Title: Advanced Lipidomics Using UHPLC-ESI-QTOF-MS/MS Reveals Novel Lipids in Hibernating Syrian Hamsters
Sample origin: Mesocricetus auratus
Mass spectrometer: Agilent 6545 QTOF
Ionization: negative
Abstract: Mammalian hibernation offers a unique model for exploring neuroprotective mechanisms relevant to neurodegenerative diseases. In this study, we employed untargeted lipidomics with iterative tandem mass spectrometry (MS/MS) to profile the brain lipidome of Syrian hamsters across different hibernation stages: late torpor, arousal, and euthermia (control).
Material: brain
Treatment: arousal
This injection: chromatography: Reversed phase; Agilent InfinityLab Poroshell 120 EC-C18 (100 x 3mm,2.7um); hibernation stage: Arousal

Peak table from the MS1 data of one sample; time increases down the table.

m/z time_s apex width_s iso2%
269.087 46 5.3e3 2 -
212.065 46 5.2e3 2 -
227.064 46 4.3e3 3 -
108.902 46 2.8e3 2 -
184.059 46 2.8e3 3 -
197.020 46 2.7e3 3 -
223.019 46 2.6e3 2 -
310.116 46 2.2e3 2 -
298.113 46 2.1e3 4 -
356.118 46 2.0e3 3 -
320.997 46 2.0e3 3 -
139.984 46 1.9e3 4 -
180.990 46 1.7e3 3 -
206.011 46 1.7e3 5 -
184.003 46 1.6e3 6 -
228.039 46 1.5e3 2 -
403.000 46 1.4e3 2 -
131.070 46 1.2e3 3 -
299.094 46 1.2e3 6 -
217.032 46 1.2e3 3 -
418.974 46 1.1e3 2 -
252.145 46 1.1e3 2 -
196.059 46 1.1e3 2 -
251.991 46 1.0e3 5 -
220.082 46 9.9e2 4 -
266.088 46 9.8e2 5 -
314.090 46 9.5e2 2 -
317.139 46 8.8e2 5 -
216.047 46 8.2e2 3 -
333.093 46 8.1e2 4 -
355.136 46 7.2e2 4 -
451.328 46 2.6e3 7 -
230.986 46 2.2e3 4 -
325.125 46 2.1e3 4 -
238.994 46 1.9e3 2 -
217.009 46 1.6e3 3 -
200.054 46 1.3e3 3 -
336.971 46 1.2e3 3 -
326.112 46 9.1e2 5 -
200.033 46 9.0e2 3 -
234.018 46 8.3e2 3 -
352.945 46 7.1e2 3 -
164.040 47 1.8e3 8 -
107.036 47 1.7e3 4 -
263.094 47 1.3e3 5 -
243.039 47 1.3e3 6 -
205.941 47 1.3e3 3 -
169.986 47 1.1e3 7 -
434.947 47 9.1e2 2 -
204.123 47 8.8e2 3 -
613.232 47 7.5e2 5 -
122.025 47 3.4e3 3 -
209.104 47 2.0e3 3 -
396.126 47 1.6e3 6 -
273.049 47 1.5e3 4 -
157.087 47 1.3e3 5 -
211.036 47 1.2e3 5 -
277.121 47 1.0e3 4 -
246.039 47 9.8e2 3 -
232.023 47 8.5e2 4 -
172.025 48 5.5e3 8 -
171.102 48 4.4e3 4 -
166.050 48 3.1e3 3 -
280.982 48 2.2e3 5 -
212.090 48 1.8e3 4 -
131.045 48 1.4e3 9 -
203.080 48 1.1e3 4 -
171.981 48 9.3e2 3 -
353.208 48 8.7e2 4 -
284.100 48 8.1e2 4 -
258.076 48 7.4e2 3 -
115.020 48 2.9e3 3 -
201.113 48 2.8e3 3 -
125.097 48 2.8e3 4 -
169.086 48 2.6e3 4 -
147.044 48 2.4e3 4 -
330.979 48 2.2e3 3 -
207.066 48 2.1e3 4 -
228.065 48 2.0e3 3 -
242.175 48 1.9e3 4 -
159.102 48 1.9e3 4 -
108.045 48 1.7e3 4 -
310.150 48 1.5e3 4 -
262.050 48 1.4e3 4 -
344.134 48 1.3e3 3 -
288.059 48 9.9e2 6 -
192.989 48 9.9e2 5 -
269.033 48 9.8e2 5 -
230.062 48 9.7e2 5 -
114.021 48 9.5e2 13 -
302.075 48 9.1e2 3 -
320.056 48 9.0e2 3 -
167.042 48 8.6e2 12 -
314.107 48 7.8e2 3 -
261.049 48 7.6e2 2 -
188.036 49 2.4e3 3 -
276.067 49 2.3e3 3 -
165.055 49 1.8e3 4 -
138.055 49 1.7e3 4 -
246.075 49 1.4e3 5 -
